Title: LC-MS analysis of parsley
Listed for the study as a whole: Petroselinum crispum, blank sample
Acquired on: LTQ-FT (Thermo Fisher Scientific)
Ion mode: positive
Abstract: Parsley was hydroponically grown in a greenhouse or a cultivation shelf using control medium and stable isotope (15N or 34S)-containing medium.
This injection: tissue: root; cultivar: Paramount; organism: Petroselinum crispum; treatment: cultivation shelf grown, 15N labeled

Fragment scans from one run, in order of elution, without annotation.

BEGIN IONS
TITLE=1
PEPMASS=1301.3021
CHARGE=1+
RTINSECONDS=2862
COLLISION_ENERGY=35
1020.0360 82
1283.9685 100
END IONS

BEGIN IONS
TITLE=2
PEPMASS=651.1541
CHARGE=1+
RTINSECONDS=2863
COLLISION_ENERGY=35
271.0873 100
433.2619 5
519.1978 62
565.2783 5
END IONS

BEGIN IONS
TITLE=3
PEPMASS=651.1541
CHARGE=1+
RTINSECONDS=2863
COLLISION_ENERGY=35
271.1429 100
272.1308 13
433.2138 4
519.1848 67
520.3111 13
565.2625 5
END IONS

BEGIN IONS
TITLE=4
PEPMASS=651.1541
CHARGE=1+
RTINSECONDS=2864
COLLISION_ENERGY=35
271.0551 96
272.1044 100
273.1675 10
434.1410 5
476.2443 5
519.3365 31
520.2263 99
521.2309 19
566.2070 10
END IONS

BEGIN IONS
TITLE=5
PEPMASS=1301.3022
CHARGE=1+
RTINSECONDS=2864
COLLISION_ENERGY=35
599.5323 13
994.1621 28
1061.7733 13
1149.1870 100
1197.3636 36
1208.4946 17
END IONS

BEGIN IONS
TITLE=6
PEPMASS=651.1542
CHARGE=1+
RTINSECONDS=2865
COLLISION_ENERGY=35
271.1197 100
433.2256 5
519.2253 58
565.1660 6
END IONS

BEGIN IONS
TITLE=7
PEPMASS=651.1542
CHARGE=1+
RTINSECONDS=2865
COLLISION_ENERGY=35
271.0788 100
272.1078 15
433.2103 5
519.2039 63
520.1705 14
565.1984 7
END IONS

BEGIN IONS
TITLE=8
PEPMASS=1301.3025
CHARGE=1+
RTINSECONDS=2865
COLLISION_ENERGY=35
695.4477 100
1242.4630 66
END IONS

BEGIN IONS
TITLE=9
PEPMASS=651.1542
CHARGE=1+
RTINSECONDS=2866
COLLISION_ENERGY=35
271.0980 98
272.1155 100
273.1847 12
433.2024 4
434.1882 8
476.2464 6
519.3857 32
520.2194 94
521.2603 18
566.2203 9
END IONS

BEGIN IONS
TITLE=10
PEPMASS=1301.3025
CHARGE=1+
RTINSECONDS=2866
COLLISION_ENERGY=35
1170.3728 100
END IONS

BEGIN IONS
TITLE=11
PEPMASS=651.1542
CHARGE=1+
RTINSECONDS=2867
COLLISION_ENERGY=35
271.1289 100
272.1778 15
433.1960 5
519.2299 60
520.2795 15
565.2120 7
END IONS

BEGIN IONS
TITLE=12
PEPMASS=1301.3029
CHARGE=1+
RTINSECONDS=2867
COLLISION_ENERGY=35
873.7754 52
1284.1233 100
END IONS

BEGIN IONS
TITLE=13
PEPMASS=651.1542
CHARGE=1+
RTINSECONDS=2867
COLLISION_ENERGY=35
271.1411 100
272.1174 87
273.1921 10
434.1201 5
476.1634 4
519.1706 23
520.2111 92
521.2192 19
566.2915 8
END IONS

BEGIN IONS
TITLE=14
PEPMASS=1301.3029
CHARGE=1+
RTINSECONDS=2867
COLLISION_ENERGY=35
1096.0284 100
1242.9340 60
END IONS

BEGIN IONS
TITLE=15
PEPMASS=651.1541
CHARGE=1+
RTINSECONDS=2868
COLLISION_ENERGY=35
271.0973 100
433.2412 5
519.2383 61
565.1627 5
END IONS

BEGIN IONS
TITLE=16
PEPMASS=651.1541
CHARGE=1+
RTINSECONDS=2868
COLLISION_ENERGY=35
271.0894 100
272.2067 13
433.1840 6
519.1847 60
520.2221 15
565.1241 6
END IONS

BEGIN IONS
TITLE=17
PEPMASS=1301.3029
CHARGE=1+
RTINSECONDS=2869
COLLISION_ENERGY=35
815.6805 100
END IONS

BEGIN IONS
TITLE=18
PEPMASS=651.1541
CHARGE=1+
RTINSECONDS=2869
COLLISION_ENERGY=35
271.0854 95
272.1185 93
273.1713 9
434.2084 7
476.2201 5
519.3041 25
520.2534 100
521.2999 16
566.2145 12
END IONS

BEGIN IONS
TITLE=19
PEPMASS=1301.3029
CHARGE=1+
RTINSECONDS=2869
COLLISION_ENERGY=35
989.4762 56
1032.8932 100
1140.3721 21
END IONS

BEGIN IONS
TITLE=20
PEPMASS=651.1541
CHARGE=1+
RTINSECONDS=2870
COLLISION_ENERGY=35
271.1140 100
433.2126 7
475.3030 4
519.2233 54
565.2463 5
END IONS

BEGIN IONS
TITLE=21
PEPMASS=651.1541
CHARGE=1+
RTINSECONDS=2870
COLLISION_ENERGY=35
271.0871 100
272.0904 13
519.1774 63
520.2717 14
565.1717 7
END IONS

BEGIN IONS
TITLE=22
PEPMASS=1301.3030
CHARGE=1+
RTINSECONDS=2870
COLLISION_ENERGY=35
1174.7820 100
END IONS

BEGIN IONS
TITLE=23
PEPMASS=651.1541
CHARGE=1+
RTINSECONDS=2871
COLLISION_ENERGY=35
271.1072 95
272.1008 100
273.1923 11
434.1746 6
476.2610 5
519.1828 23
520.2098 92
521.2740 19
566.2419 11
END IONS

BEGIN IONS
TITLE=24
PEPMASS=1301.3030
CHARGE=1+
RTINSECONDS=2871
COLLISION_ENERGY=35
697.3599 37
813.8859 18
970.1985 52
1283.5176 100
END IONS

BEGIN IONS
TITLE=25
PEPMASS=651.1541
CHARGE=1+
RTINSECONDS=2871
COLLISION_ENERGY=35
271.0725 100
433.1843 6
519.2023 58
565.2468 6
END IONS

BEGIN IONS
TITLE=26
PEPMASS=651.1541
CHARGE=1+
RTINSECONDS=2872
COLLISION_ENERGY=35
271.1218 100
272.1944 13
433.1467 6
519.1812 65
520.2166 13
565.2253 7
END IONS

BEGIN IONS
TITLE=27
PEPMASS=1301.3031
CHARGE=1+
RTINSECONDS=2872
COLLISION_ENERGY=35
914.0011 100
1283.1003 45
END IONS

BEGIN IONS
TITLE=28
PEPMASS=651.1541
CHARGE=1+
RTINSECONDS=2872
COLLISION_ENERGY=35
271.1470 100
272.1091 84
273.1369 10
434.2255 6
476.2383 5
519.3018 26
520.2659 89
521.2435 14
566.2039 10
END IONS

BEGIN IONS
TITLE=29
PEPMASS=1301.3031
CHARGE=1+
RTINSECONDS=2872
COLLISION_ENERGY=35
829.4348 69
1258.9619 100
END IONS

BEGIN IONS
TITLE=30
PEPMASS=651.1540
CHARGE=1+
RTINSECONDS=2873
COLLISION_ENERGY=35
271.0850 100
433.2219 7
519.1902 61
565.1237 7
END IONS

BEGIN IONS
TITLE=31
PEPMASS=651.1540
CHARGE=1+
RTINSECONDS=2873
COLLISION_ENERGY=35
271.1158 100
272.0965 14
433.0994 6
519.2388 63
520.1524 12
565.2199 6
END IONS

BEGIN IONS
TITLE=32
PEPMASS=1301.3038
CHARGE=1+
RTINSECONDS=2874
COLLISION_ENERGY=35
1069.9440 100
1119.9407 61
1241.1960 72
END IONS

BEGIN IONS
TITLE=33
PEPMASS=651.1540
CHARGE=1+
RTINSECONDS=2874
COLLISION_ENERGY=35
271.0928 99
272.1098 100
273.1852 11
434.2058 7
476.1934 6
519.2165 22
520.2138 92
521.2635 17
566.0744 10
END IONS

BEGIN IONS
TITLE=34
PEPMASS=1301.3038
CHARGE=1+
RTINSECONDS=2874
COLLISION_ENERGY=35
1265.4094 100
1283.7281 56
END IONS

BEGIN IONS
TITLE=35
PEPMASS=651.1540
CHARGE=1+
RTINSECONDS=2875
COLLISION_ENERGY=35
271.0746 100
433.1013 7
519.2576 57
565.1384 6
END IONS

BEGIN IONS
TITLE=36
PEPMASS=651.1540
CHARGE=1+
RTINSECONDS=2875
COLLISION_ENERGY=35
271.0670 100
272.1018 14
433.1102 4
519.1797 58
520.2955 12
565.1871 7
END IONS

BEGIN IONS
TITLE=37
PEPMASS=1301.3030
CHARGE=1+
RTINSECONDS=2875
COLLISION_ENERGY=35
1020.1096 14
1184.3992 31
1278.5818 100
END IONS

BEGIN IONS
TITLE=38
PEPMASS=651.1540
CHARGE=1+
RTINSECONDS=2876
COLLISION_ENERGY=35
271.1467 100
272.1261 84
273.1834 11
434.2095 6
519.2565 23
520.2042 92
521.2690 17
566.2154 11
END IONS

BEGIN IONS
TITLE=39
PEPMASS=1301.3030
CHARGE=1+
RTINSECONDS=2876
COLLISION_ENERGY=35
997.2338 78
1094.3680 70
1105.9578 61
1187.4167 100
1257.7898 39
END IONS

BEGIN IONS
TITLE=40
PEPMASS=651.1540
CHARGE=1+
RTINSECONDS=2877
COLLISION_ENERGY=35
271.0719 100
272.1751 14
433.2063 7
475.2131 5
519.1793 70
520.1653 13
565.1349 6
END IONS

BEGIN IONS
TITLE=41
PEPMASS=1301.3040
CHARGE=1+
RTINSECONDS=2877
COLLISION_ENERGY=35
525.3217 100
892.0685 44
END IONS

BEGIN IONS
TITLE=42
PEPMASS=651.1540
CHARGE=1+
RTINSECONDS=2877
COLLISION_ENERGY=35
271.1321 100
272.1343 87
273.1495 11
434.2120 6
476.2338 5
519.4627 29
520.2708 85
521.2393 16
566.1318 10
END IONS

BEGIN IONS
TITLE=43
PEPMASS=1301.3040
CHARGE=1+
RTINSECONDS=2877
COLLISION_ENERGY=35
1017.4254 63
1246.5378 29
1250.1033 100
END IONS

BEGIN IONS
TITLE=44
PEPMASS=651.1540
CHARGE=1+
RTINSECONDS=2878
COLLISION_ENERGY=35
271.0913 100
433.2511 5
519.2230 61
565.3130 7
END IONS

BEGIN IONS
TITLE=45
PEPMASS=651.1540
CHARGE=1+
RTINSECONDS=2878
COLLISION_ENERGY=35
271.1102 100
272.2070 12
433.1705 5
475.2374 4
519.2043 65
520.1995 15
565.1414 5
END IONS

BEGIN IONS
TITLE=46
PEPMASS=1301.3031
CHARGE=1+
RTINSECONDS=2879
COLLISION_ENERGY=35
1105.8683 33
1155.3087 100
1273.2424 19
1283.5847 28
END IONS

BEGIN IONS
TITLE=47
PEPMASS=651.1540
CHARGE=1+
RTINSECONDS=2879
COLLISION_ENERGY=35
271.0816 100
272.1385 93
273.1814 10
434.1939 8
476.2843 5
519.1855 22
520.2586 94
521.2658 17
566.2919 9
END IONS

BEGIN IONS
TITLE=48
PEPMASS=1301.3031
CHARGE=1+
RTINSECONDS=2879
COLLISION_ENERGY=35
672.6531 73
806.7492 100
1269.7390 63
END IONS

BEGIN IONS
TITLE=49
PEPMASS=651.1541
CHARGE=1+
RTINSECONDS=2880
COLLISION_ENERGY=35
271.0754 100
433.1594 6
519.1910 61
565.1032 5
END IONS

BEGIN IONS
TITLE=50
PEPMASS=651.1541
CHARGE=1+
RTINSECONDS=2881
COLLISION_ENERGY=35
271.1346 100
272.1175 88
273.0826 13
434.2833 6
476.3135 6
519.2058 21
520.2214 94
521.1605 17
566.2175 9
END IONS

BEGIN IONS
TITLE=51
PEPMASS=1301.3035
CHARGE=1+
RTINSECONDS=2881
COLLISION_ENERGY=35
807.9580 59
952.1880 53
1118.9781 100
END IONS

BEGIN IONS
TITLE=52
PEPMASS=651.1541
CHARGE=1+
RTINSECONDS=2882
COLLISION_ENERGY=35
271.0693 100
272.1672 15
433.1288 5
519.2100 63
520.1719 13
565.2146 6
END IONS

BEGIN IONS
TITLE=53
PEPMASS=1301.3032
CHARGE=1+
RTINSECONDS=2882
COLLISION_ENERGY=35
890.3284 25
1070.3955 47
1214.4966 100
END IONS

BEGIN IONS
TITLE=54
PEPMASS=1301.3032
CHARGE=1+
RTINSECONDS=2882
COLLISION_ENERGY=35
989.5583 91
1242.4548 27
1253.5381 100
END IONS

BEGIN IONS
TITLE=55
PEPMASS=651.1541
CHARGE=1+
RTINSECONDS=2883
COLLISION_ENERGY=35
271.0830 100
272.0992 98
273.1835 10
434.1583 7
476.2331 5
519.3129 24
520.2067 96
521.3057 18
566.3187 8
END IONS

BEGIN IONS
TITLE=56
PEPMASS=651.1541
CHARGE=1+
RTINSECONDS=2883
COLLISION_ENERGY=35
271.0812 100
433.1207 4
519.2635 68
565.2650 6
END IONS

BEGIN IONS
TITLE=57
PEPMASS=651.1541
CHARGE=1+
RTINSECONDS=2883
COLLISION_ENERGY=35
271.1175 100
272.0757 12
433.1605 5
519.2161 63
520.2256 12
565.2119 6
END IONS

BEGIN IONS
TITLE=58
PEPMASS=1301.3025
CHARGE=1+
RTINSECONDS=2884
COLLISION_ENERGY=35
757.6000 36
1031.9772 50
1147.8562 100
END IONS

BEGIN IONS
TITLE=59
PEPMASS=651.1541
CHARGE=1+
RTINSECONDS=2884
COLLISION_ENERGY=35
271.1537 100
272.1427 85
273.1072 10
434.1815 5
519.2468 23
520.2040 90
521.2719 16
566.2457 6
END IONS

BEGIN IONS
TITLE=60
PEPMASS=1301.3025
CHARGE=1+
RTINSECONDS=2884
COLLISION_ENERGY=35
1246.0381 100
1285.6411 12
END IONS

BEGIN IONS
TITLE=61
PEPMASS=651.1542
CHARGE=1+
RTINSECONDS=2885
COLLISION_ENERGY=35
271.1192 100
433.2156 5
519.2020 60
565.2462 6
END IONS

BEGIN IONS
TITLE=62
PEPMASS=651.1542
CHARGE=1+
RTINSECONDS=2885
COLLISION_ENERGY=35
271.0496 100
272.0822 13
519.1890 62
520.2231 12
565.2331 5
END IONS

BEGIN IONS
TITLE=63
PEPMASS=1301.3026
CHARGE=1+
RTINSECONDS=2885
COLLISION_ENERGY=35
829.8073 54
1019.8979 31
1040.3076 100
1167.9403 75
END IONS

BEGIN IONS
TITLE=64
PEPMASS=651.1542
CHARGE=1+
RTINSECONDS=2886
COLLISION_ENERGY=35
271.1527 100
272.1136 87
273.0948 10
434.1758 7
476.3112 5
519.3486 27
520.2338 86
521.1627 17
566.2197 7
END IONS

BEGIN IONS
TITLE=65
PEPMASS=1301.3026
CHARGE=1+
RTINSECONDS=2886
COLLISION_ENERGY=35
1032.5741 75
1132.9706 100
END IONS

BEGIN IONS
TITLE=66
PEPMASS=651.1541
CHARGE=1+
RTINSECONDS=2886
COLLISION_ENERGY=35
271.1064 100
433.2708 5
519.1931 63
565.2219 6
END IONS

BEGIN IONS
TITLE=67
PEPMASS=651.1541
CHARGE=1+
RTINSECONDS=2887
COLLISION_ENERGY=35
271.1080 100
272.1107 12
433.1433 4
519.1874 60
520.2453 11
565.2392 5
END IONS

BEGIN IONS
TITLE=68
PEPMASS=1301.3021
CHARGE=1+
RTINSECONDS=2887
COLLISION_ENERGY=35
921.8009 31
1047.8616 100
END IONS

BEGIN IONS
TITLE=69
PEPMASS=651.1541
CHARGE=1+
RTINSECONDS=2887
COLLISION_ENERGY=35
271.1265 100
272.1197 91
273.1995 10
434.2030 6
476.3096 4
519.2285 21
520.2153 93
521.2813 16
566.2145 8
END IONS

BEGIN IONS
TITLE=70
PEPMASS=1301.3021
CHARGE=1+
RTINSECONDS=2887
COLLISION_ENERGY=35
443.1329 20
552.6677 77
933.0554 100
1243.9919 100
END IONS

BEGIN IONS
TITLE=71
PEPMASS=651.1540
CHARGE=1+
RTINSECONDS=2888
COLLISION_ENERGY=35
271.1063 100
433.2085 4
519.2032 62
565.2191 5
END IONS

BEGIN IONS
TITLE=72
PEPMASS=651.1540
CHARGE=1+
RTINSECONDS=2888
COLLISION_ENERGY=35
271.0846 100
272.0771 16
433.1194 5
519.1922 59
520.2838 12
565.1812 4
END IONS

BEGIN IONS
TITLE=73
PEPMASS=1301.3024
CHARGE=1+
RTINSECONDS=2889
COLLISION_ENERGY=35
1242.1921 36
1283.4987 100
END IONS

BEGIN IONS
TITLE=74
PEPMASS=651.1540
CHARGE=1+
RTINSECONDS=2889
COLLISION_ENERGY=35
271.1346 100
272.1537 83
273.0585 10
434.1985 7
476.1920 4
519.2133 21
520.2256 95
521.2233 17
566.2057 8
END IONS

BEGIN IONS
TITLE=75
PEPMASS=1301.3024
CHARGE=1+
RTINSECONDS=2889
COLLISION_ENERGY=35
788.0435 73
1169.3574 37
1238.4254 36
1257.9841 100
END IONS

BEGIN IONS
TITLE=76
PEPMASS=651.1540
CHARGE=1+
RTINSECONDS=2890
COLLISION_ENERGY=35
271.0746 100
433.1719 6
519.1834 61
565.2165 5
END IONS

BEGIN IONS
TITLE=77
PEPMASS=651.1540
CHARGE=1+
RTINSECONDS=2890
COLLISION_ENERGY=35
271.1060 100
272.1179 11
433.2301 4
519.2165 64
520.2141 12
565.2607 6
END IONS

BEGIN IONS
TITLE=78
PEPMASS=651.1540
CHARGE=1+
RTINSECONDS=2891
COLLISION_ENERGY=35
271.1276 100
272.1365 91
273.2112 9
434.2260 7
476.2927 5
519.3110 30
520.2321 93
521.1767 18
566.2095 9
END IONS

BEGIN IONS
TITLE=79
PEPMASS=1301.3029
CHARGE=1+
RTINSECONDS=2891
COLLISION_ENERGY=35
621.1148 71
651.4019 18
857.6450 70
1172.2559 95
1231.8829 37
1243.2445 46
1253.7301 69
1265.4847 100
END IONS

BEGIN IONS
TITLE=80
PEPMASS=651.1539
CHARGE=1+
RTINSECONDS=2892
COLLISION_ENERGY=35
271.1229 100
433.1234 6
519.2350 64
565.2741 5
END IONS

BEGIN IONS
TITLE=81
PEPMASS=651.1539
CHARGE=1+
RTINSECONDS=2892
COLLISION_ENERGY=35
271.1083 100
272.1713 13
433.1292 5
519.1866 64
520.2056 14
565.0679 5
END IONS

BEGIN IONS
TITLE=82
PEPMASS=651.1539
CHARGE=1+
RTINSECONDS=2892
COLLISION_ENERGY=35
271.0844 100
272.1033 96
273.1862 10
434.2311 6
476.2471 4
519.2142 24
520.2264 97
521.1969 18
566.1856 8
END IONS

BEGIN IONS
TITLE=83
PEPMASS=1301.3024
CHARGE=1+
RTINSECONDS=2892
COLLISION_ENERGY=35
899.5609 100
961.2051 37
1171.2493 25
END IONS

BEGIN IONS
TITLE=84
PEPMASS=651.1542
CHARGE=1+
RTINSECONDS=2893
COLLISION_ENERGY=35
271.1227 100
272.1254 13
433.0870 5
519.1779 62
520.2348 12
565.2075 5
END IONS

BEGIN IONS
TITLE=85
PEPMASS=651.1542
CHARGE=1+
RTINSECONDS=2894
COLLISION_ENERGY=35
271.0902 94
272.0684 97
273.1401 11
434.2519 6
476.0090 6
519.2325 23
520.2322 100
521.2267 18
566.2352 8
END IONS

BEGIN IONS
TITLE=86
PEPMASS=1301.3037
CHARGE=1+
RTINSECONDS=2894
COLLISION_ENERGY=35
993.5248 98
1021.9395 100
END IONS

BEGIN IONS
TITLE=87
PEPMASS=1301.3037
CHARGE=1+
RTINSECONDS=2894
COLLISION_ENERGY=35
835.4379 30
1019.3075 81
1057.5717 16
1125.0314 100
1167.6843 69
1283.5988 26
END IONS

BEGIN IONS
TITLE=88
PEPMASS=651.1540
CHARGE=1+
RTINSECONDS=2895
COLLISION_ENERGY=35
271.1116 100
433.2322 5
519.2287 60
565.1519 5
END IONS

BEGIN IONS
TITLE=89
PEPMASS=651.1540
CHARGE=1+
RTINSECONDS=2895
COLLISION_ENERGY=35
271.0839 100
272.1060 12
519.1937 62
520.2315 13
565.1833 4
END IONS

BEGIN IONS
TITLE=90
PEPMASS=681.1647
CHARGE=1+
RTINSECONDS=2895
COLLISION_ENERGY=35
286.1266 10
301.1062 100
463.2785 6
549.2264 55
595.2289 7
END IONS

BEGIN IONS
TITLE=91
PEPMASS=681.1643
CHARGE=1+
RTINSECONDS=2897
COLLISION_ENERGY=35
286.1216 10
301.1300 100
463.1513 5
549.2364 50
595.2626 7
END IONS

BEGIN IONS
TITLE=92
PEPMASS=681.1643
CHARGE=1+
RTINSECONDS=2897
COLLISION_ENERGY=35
286.1950 10
301.1498 100
302.1389 13
463.1769 4
549.2102 54
550.2365 11
595.2071 7
END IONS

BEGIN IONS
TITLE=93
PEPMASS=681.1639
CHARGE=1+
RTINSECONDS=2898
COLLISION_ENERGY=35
286.1458 9
301.1364 100
463.1705 6
549.1923 51
595.1569 7
END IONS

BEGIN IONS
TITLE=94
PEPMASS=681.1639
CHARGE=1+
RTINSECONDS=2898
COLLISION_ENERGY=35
286.1605 9
301.1417 100
302.2291 14
463.1481 4
549.2609 51
550.3497 10
595.1955 8
END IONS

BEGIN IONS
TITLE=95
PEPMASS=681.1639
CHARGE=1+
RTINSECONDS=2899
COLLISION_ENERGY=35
286.1757 8
301.1473 100
463.1409 6
505.3080 4
549.1911 51
595.1840 7
END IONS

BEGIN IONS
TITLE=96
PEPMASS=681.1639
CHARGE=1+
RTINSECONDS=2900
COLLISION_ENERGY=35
286.1273 10
301.1381 100
302.1757 16
463.2036 6
505.1790 4
549.2200 50
550.2057 10
595.1794 7
END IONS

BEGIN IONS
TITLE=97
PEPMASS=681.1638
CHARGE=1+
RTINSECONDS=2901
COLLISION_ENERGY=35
286.1713 9
301.1744 100
463.2328 5
549.2371 49
595.2833 6
END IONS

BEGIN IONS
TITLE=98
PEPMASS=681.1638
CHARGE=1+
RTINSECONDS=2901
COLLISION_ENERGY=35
286.1082 10
301.1316 100
302.1467 13
463.1440 5
549.2122 51
550.2010 11
595.1677 7
END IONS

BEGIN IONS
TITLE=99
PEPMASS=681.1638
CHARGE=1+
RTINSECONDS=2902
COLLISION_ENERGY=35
286.0815 7
301.1259 100
463.1261 5
549.2988 48
595.2149 6
END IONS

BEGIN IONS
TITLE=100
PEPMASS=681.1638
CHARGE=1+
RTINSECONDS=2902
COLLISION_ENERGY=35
286.1343 9
301.1252 100
302.2552 16
463.1543 6
549.1956 46
550.1836 13
595.2005 8
END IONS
